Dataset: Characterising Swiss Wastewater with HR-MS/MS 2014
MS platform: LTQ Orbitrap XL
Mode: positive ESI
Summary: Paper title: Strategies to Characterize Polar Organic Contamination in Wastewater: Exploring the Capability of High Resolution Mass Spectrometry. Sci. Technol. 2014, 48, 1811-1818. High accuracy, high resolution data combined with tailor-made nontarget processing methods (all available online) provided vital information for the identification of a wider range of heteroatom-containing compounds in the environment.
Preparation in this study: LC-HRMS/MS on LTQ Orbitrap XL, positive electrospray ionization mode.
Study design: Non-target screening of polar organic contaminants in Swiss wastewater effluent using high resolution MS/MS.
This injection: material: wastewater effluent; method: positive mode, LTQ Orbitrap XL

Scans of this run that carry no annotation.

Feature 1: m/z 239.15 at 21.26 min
- 182.05 / 1000
- 206.98 / 537
- 195.14 / 523
- 220.98 / 201
- 90.91 / 181
- 208.87 / 100
- 174.93 / 89
- 193.05 / 83
- 123.09 / 73
- 133.02 / 71
- 170.98 / 60
- 221.89 / 49
- 138.11 / 39
- 224.28 / 32
- 120.70 / 30
- 107.80 / 30

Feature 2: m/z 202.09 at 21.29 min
- 145.86 / 1000
- 169.89 / 743
- 124.08 / 199
- 174.06 / 149
- 184.99 / 131
- 184.07 / 91
- 145.11 / 57
- 131.88 / 37

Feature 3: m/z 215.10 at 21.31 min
- 170.72 / 1000
- 182.82 / 365
- 186.78 / 286
- 84.91 / 214
- 140.84 / 183
- 158.87 / 166
- 105.98 / 134
- 184.95 / 120
- 114.89 / 117
- 151.09 / 97
- 196.97 / 71
- 168.87 / 62
- 200.87 / 49
- 138.86 / 41
- 198.00 / 31

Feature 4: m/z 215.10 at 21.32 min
- 158.93 / 1000
- 84.96 / 312
- 140.92 / 193
- 112.92 / 117
- 130.93 / 101
- 126.97 / 42
- 176.94 / 34

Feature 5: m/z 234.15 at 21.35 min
- 216.94 / 1000
- 187.91 / 654
- 206.06 / 448
- 148.05 / 404
- 160.02 / 398
- 145.99 / 329
- 175.10 / 329
- 119.00 / 121
- 216.25 / 115
- 201.93 / 104
- 190.84 / 98
- 176.08 / 92
- 147.08 / 48
- 173.71 / 37
- 125.12 / 34
- 99.68 / 34
- 149.69 / 34

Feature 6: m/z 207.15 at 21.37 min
- 150.93 / 1000
- 132.88 / 730
- 145.02 / 448
- 88.89 / 446
- 174.80 / 401
- 188.96 / 73
- 165.13 / 71
- 71.91 / 51
- 178.84 / 50
- 147.08 / 38
- 160.98 / 34
- 173.87 / 31
- 176.83 / 31

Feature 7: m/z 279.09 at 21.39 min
- 200.96 / 1000
- 204.88 / 560
- 246.87 / 547
- 148.89 / 453
- 233.13 / 122
- 204.12 / 67
- 261.13 / 51
- 210.97 / 45
- 219.11 / 35

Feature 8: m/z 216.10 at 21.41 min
- 173.89 / 1000
- 170.77 / 332
- 198.09 / 227
- 183.78 / 214
- 132.90 / 142
- 199.00 / 99
- 187.97 / 94
- 84.83 / 92
- 186.71 / 65
- 157.17 / 62
- 137.83 / 46
- 129.04 / 39
- 158.92 / 37
- 114.81 / 37
- 172.90 / 35
- 152.25 / 30

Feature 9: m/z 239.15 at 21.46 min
- 182.00 / 1000
- 207.00 / 863
- 221.05 / 443
- 195.07 / 422
- 90.95 / 222
- 192.89 / 198
- 179.02 / 149
- 208.97 / 101
- 133.00 / 101
- 202.92 / 93
- 229.92 / 81
- 176.95 / 79
- 182.94 / 70
- 171.03 / 68
- 211.07 / 48
- 89.12 / 46
- 78.37 / 39
- 142.89 / 36
- 196.96 / 31
- 180.05 / 30

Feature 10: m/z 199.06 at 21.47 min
- 166.80 / 1000
- 154.91 / 216
- 125.90 / 183
- 84.91 / 119
- 181.00 / 116
- 71.96 / 110
- 111.01 / 77
- 124.98 / 68
- 170.93 / 65
- 128.09 / 54
- 168.88 / 52
- 142.79 / 51
- 163.14 / 48
- 112.94 / 30

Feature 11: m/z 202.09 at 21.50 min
- 145.89 / 1000
- 169.80 / 889
- 174.05 / 227
- 184.97 / 143
- 137.82 / 72
- 131.94 / 71
- 124.05 / 55
- 101.99 / 51
- 128.90 / 35
- 166.06 / 31

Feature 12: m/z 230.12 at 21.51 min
- 173.91 / 1000
- 212.04 / 118
- 197.84 / 103
- 183.97 / 61
- 213.17 / 60
- 201.85 / 49
- 188.01 / 46
- 158.90 / 45
- 185.96 / 33
- 93.02 / 32

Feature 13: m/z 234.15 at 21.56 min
- 216.95 / 1000
- 148.03 / 285
- 188.10 / 275
- 205.98 / 209
- 146.05 / 146
- 176.11 / 106
- 159.99 / 100
- 174.99 / 72
- 201.98 / 70
- 216.00 / 64
- 173.96 / 41
- 190.83 / 41

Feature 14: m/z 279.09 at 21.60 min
- 200.89 / 1000
- 204.77 / 669
- 246.90 / 421
- 148.97 / 383
- 261.08 / 86
- 232.98 / 57
- 234.15 / 31
- 204.11 / 31

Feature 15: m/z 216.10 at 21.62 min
- 173.96 / 1000
- 197.98 / 264
- 199.01 / 201
- 171.05 / 176
- 84.86 / 70
- 133.00 / 64
- 156.86 / 63
- 173.16 / 55
- 184.13 / 49
- 171.77 / 40
- 125.82 / 33
- 122.70 / 32
- 187.11 / 31
- 155.11 / 31

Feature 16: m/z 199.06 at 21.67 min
- 166.83 / 1000
- 125.96 / 346
- 154.86 / 170
- 180.97 / 114
- 84.98 / 93
- 71.96 / 89
- 124.94 / 81
- 135.02 / 72
- 111.07 / 67
- 142.92 / 45

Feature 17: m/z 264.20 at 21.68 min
- 231.80 / 1000
- 245.98 / 904
- 219.13 / 487
- 222.08 / 220
- 191.13 / 89
- 247.19 / 80
- 249.70 / 74
- 236.09 / 69
- 133.06 / 59
- 255.06 / 42
- 219.81 / 42

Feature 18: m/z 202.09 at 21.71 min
- 145.94 / 1000
- 169.86 / 320
- 124.00 / 178
- 131.94 / 80
- 174.04 / 45
- 185.62 / 37

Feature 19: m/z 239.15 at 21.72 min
- 206.84 / 1000
- 182.15 / 864
- 195.00 / 657
- 90.95 / 301
- 192.99 / 285
- 221.05 / 258
- 175.11 / 117
- 208.84 / 98
- 178.98 / 89
- 88.85 / 84
- 77.91 / 79
- 181.23 / 78
- 164.91 / 66
- 94.88 / 41
- 197.01 / 38
- 162.03 / 35
- 171.00 / 35
- 219.96 / 32
- 225.06 / 31
- 151.04 / 31

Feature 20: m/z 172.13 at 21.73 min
- 139.89 / 1000
- 155.01 / 548
- 88.99 / 233
- 127.93 / 143
- 90.05 / 96
- 125.84 / 64
- 154.01 / 52
- 123.09 / 51
- 94.78 / 51
- 72.04 / 44
- 72.74 / 42
- 137.74 / 33

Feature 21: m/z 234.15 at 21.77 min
- 216.89 / 1000
- 188.11 / 295
- 175.93 / 237
- 147.95 / 205
- 202.05 / 171
- 159.92 / 156
- 205.99 / 154
- 146.11 / 146
- 175.06 / 81
- 119.85 / 59
- 218.02 / 59
- 219.08 / 45
- 215.93 / 44
- 189.95 / 41
- 150.12 / 39
- 186.08 / 37
- 132.95 / 31

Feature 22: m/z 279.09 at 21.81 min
- 200.92 / 1000
- 204.82 / 601
- 246.91 / 372
- 148.88 / 215
- 260.95 / 77
- 232.97 / 71
- 204.18 / 38

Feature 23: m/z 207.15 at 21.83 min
- 151.01 / 1000
- 132.96 / 594
- 174.76 / 588
- 88.90 / 340
- 144.91 / 340
- 189.04 / 263
- 90.93 / 129
- 165.07 / 109
- 71.89 / 96
- 179.05 / 70
- 147.13 / 64
- 136.95 / 38

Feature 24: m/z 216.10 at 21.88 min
- 173.89 / 1000
- 198.09 / 289
- 198.98 / 214
- 170.96 / 185
- 157.07 / 167
- 173.18 / 98
- 171.93 / 42
- 145.98 / 39
- 184.02 / 37

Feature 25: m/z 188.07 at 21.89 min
- 145.91 / 1000
- 170.13 / 615
- 172.94 / 479
- 155.85 / 210
- 160.00 / 192
- 170.87 / 84
- 87.95 / 65
- 159.03 / 64
- 106.04 / 57
- 103.96 / 38
- 142.20 / 36
- 145.22 / 34

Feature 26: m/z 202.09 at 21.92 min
- 145.89 / 1000
- 170.01 / 527
- 173.96 / 125
- 184.87 / 95
- 123.95 / 87
- 184.24 / 51
- 131.87 / 35
- 169.08 / 33

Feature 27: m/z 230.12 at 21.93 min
- 173.97 / 1000
- 197.84 / 149
- 188.15 / 119
- 212.15 / 68
- 184.04 / 66
- 185.81 / 57
- 212.97 / 47
- 222.34 / 44
- 152.90 / 42
- 95.00 / 38

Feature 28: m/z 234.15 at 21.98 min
- 217.10 / 1000
- 148.13 / 520
- 188.09 / 426
- 205.98 / 412
- 145.96 / 224
- 175.93 / 208
- 174.72 / 188
- 90.95 / 184
- 201.79 / 139
- 192.16 / 111
- 151.17 / 101
- 120.10 / 98
- 216.00 / 96
- 159.99 / 88
- 119.21 / 50
- 129.03 / 47
- 142.22 / 46
- 186.03 / 45
- 117.95 / 41
- 135.11 / 38
- 99.06 / 36
- 131.87 / 33

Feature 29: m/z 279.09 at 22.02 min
- 200.94 / 1000
- 204.88 / 440
- 246.88 / 345
- 148.79 / 241
- 223.15 / 55
- 232.99 / 50
- 218.95 / 48
- 261.01 / 45
- 210.97 / 36

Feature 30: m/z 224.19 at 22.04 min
- 169.89 / 1000
- 184.00 / 673
- 162.84 / 181
- 193.96 / 156
- 208.09 / 113
- 208.92 / 112
- 141.97 / 112
- 143.99 / 74
- 133.79 / 69
- 210.97 / 57
- 217.61 / 49
- 151.99 / 47
- 179.92 / 47
- 74.14 / 42
- 167.79 / 41
- 181.87 / 41
- 119.87 / 33

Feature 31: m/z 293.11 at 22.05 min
- 200.87 / 1000
- 246.83 / 971
- 90.81 / 715
- 230.72 / 523
- 224.89 / 455
- 197.01 / 445
- 261.24 / 397
- 275.04 / 302
- 263.27 / 229
- 215.02 / 118
- 100.87 / 106
- 275.87 / 104
- 185.09 / 93
- 162.83 / 81
- 209.11 / 69
- 249.44 / 69
- 232.96 / 65
- 265.12 / 57
- 229.14 / 53
- 218.86 / 49
- 136.95 / 46
- 224.14 / 44
- 211.13 / 41
- 204.81 / 39

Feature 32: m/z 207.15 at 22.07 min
- 151.05 / 1000
- 132.89 / 597
- 174.83 / 583
- 145.09 / 359
- 88.89 / 340
- 189.02 / 150
- 71.90 / 99
- 132.02 / 88
- 136.90 / 76
- 189.74 / 73
- 90.94 / 58
- 129.07 / 57
- 164.89 / 48
- 100.98 / 48
- 179.01 / 47

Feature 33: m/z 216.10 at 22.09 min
- 173.98 / 1000
- 173.06 / 159
- 171.13 / 153
- 199.11 / 139
- 183.94 / 102
- 201.37 / 71
- 131.77 / 65
- 106.79 / 58
- 156.89 / 56
- 198.10 / 44
- 186.85 / 40
- 159.73 / 39
- 130.82 / 38
- 103.88 / 32
- 156.05 / 32

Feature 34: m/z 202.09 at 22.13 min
- 145.82 / 1000
- 169.69 / 483
- 184.86 / 180
- 184.14 / 98
- 123.97 / 84
- 173.98 / 82
- 131.86 / 78
- 166.05 / 76

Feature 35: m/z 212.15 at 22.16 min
- 170.01 / 1000
- 163.04 / 403
- 166.04 / 217
- 194.06 / 141
- 197.08 / 131
- 179.83 / 130
- 152.94 / 125
- 94.08 / 101
- 195.01 / 96
- 181.90 / 83
- 133.88 / 83
- 120.07 / 76
- 169.00 / 71
- 73.70 / 58
- 159.04 / 52
- 123.95 / 42
- 177.20 / 37
- 141.71 / 31

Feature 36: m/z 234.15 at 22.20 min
- 217.03 / 1000
- 206.05 / 508
- 148.07 / 444
- 187.92 / 371
- 176.21 / 221
- 160.03 / 219
- 145.86 / 207
- 200.80 / 79
- 118.91 / 74
- 215.94 / 71
- 198.00 / 57
- 202.01 / 53
- 203.88 / 43
- 172.12 / 35
- 146.55 / 34
- 87.88 / 32
- 119.89 / 32
- 175.13 / 31

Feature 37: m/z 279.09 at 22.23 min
- 200.90 / 1000
- 204.75 / 559
- 246.97 / 399
- 148.90 / 288
- 246.36 / 68
- 261.03 / 60
- 232.90 / 56
- 249.14 / 44
- 211.01 / 30

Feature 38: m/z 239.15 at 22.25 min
- 182.03 / 1000
- 206.91 / 870
- 220.95 / 381
- 195.06 / 348
- 90.89 / 315
- 179.03 / 197
- 211.03 / 150
- 71.90 / 135
- 222.09 / 95
- 132.98 / 92
- 197.12 / 88
- 194.00 / 87
- 171.02 / 76
- 183.08 / 68
- 176.95 / 59
- 202.97 / 53
- 192.72 / 50
- 162.07 / 43
- 134.97 / 39
- 104.80 / 35
- 74.06 / 34
- 208.26 / 34
- 166.97 / 33
- 180.72 / 32

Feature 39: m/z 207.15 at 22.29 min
- 151.02 / 1000
- 174.89 / 616
- 132.95 / 533
- 88.94 / 382
- 144.96 / 187
- 189.04 / 139
- 164.98 / 118
- 72.03 / 96
- 90.83 / 69
- 161.05 / 43

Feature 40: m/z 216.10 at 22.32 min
- 174.01 / 1000
- 156.99 / 181
- 171.10 / 168
- 198.95 / 125
- 183.93 / 117
- 198.10 / 105
- 172.94 / 67
- 186.01 / 48
- 133.03 / 40
- 188.12 / 36
- 188.84 / 35
- 181.04 / 34
- 139.03 / 31

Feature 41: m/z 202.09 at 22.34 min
- 145.84 / 1000
- 169.97 / 347
- 123.90 / 236
- 131.91 / 75
- 173.99 / 54
- 185.07 / 54
- 168.88 / 50

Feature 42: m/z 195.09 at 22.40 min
- 162.75 / 1000
- 137.86 / 479
- 177.04 / 115
- 147.02 / 61
- 130.90 / 44
- 80.90 / 36
- 116.85 / 35

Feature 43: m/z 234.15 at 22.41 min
- 217.01 / 1000
- 148.00 / 546
- 188.16 / 257
- 175.13 / 201
- 205.86 / 150
- 216.01 / 124
- 145.91 / 101
- 159.08 / 97
- 98.98 / 87
- 91.10 / 70
- 160.16 / 67
- 201.94 / 65
- 107.95 / 39
- 177.79 / 37
- 176.22 / 32

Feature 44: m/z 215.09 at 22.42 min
- 170.74 / 1000
- 182.88 / 417
- 186.81 / 344
- 114.83 / 203
- 84.82 / 174
- 158.79 / 150
- 185.02 / 148
- 140.90 / 143
- 197.04 / 131
- 151.06 / 111
- 105.96 / 101
- 186.01 / 44
- 82.75 / 32

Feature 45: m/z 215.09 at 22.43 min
- 158.93 / 1000
- 84.96 / 305
- 140.92 / 187
- 130.93 / 97
- 84.95 / 42
- 187.89 / 36
- 168.16 / 34
- 100.76 / 34
- 53.90 / 32
- 76.22 / 32
- 136.31 / 32
- 82.31 / 32
- 85.00 / 32
- 115.36 / 32
- 53.73 / 31
- 79.33 / 31
- 73.97 / 30

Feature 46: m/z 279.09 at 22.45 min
- 200.91 / 1000
- 246.88 / 456
- 204.94 / 432
- 148.89 / 345
- 232.96 / 82
- 223.12 / 51
- 261.23 / 43
- 215.13 / 31

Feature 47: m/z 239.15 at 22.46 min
- 182.09 / 1000
- 207.01 / 881
- 90.90 / 531
- 195.04 / 416
- 220.92 / 349
- 170.85 / 210
- 192.94 / 169
- 72.10 / 135
- 194.03 / 131
- 146.93 / 127
- 168.81 / 90
- 166.20 / 81
- 180.96 / 73
- 78.08 / 70
- 197.12 / 69
- 221.91 / 65
- 224.70 / 46
- 191.12 / 44
- 196.19 / 42
- 208.97 / 41
- 203.05 / 40
- 94.96 / 39
- 151.22 / 38
- 156.87 / 35
- 109.88 / 33
- 155.05 / 31

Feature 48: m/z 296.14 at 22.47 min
- 249.90 / 1000
- 264.07 / 348
- 227.92 / 137
- 221.29 / 103
- 263.49 / 96
- 266.30 / 94
- 170.05 / 80
- 131.06 / 64
- 253.10 / 56
- 236.34 / 52
- 232.78 / 49
- 199.90 / 41
- 133.71 / 41
- 265.29 / 40
- 180.34 / 40
- 233.78 / 40
- 278.94 / 35
- 183.36 / 34
- 268.50 / 34
- 125.96 / 31

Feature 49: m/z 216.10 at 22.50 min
- 173.91 / 1000
- 198.01 / 186
- 199.03 / 166
- 170.90 / 142
- 183.81 / 136
- 185.80 / 81
- 173.06 / 78
- 169.99 / 44
- 132.86 / 30

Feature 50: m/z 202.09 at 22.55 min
- 145.98 / 1000
- 169.90 / 686
- 184.98 / 143
- 174.00 / 107
- 124.02 / 100
- 131.95 / 90
- 157.90 / 62
- 183.86 / 48

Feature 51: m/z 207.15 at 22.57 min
- 150.93 / 1000
- 174.76 / 686
- 132.99 / 470
- 88.94 / 351
- 145.08 / 266
- 71.91 / 133
- 165.02 / 112
- 90.83 / 103
- 189.02 / 96
- 136.96 / 64
- 173.79 / 62
- 161.11 / 48
- 116.85 / 37
- 177.11 / 32
- 101.03 / 31
